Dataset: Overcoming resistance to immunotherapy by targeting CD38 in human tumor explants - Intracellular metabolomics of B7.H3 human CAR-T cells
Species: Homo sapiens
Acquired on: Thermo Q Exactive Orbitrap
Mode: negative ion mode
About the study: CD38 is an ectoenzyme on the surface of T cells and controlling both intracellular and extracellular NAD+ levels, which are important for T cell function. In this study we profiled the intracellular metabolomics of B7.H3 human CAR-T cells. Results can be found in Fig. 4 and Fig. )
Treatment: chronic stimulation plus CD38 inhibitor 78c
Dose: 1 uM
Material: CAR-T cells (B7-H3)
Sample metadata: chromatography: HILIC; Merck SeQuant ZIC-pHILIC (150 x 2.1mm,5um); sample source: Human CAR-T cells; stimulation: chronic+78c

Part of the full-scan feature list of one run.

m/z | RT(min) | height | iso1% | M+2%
121.052 | 3.53 | 1.7e6 | - | -
131.036 | 3.53 | 1.7e6 | - | -
94.980 | 3.60 | 1.9e7 | - | -
129.019 | 3.70 | 9.4e6 | - | -
229.035 | 3.72 | 5.7e6 | 10 | 2
145.014 | 3.74 | 2.0e6 | 6 | -
211.072 | 3.76 | 4.5e6 | 10 | -
101.024 | 3.78 | 3.9e6 | 5 | -
129.019 | 3.80 | 2.9e7 | 5 | 1
111.008 | 3.82 | 4.2e6 | - | -
154.014 | 3.82 | 1.8e6 | 6 | -
94.980 | 3.86 | 1.9e7 | - | -
99.008 | 3.86 | 3.4e6 | 4 | -
94.980 | 4.01 | 2.2e7 | - | -
135.056 | 4.07 | 6.6e6 | - | -
245.030 | 4.07 | 2.9e6 | - | -
127.003 | 4.07 | 2.4e6 | 6 | -
94.980 | 4.09 | 2.1e7 | - | -
169.061 | 4.09 | 2.8e6 | 9 | -
127.003 | 4.13 | 2.2e6 | 6 | -
123.056 | 4.15 | 3.2e7 | 6 | -
153.067 | 4.15 | 2.4e7 | 8 | -
255.061 | 4.15 | 1.3e7 | - | -
511.130 | 4.15 | 7.3e6 | 21 | -
135.056 | 4.15 | 7.2e6 | - | -
121.040 | 4.15 | 6.2e6 | - | -
183.077 | 4.15 | 3.1e6 | - | -
230.066 | 4.15 | 2.0e6 | 10 | -
76.970 | 4.15 | 1.7e6 | - | -
121.040 | 4.24 | 5.6e6 | 8 | -
111.008 | 4.28 | 3.1e6 | 6 | -
178.050 | 4.28 | 2.0e6 | 10 | -
135.056 | 4.30 | 7.5e6 | - | -
154.998 | 4.30 | 2.0e6 | 8 | -
75.008 | 4.36 | 2.2e6 | - | -
141.067 | 4.40 | 1.8e6 | 8 | -
132.056 | 4.49 | 1.7e6 | - | -
543.109 | 4.55 | 6.1e6 | 23 | 6
94.980 | 4.61 | 2.1e7 | - | -
115.003 | 4.61 | 2.3e6 | - | -
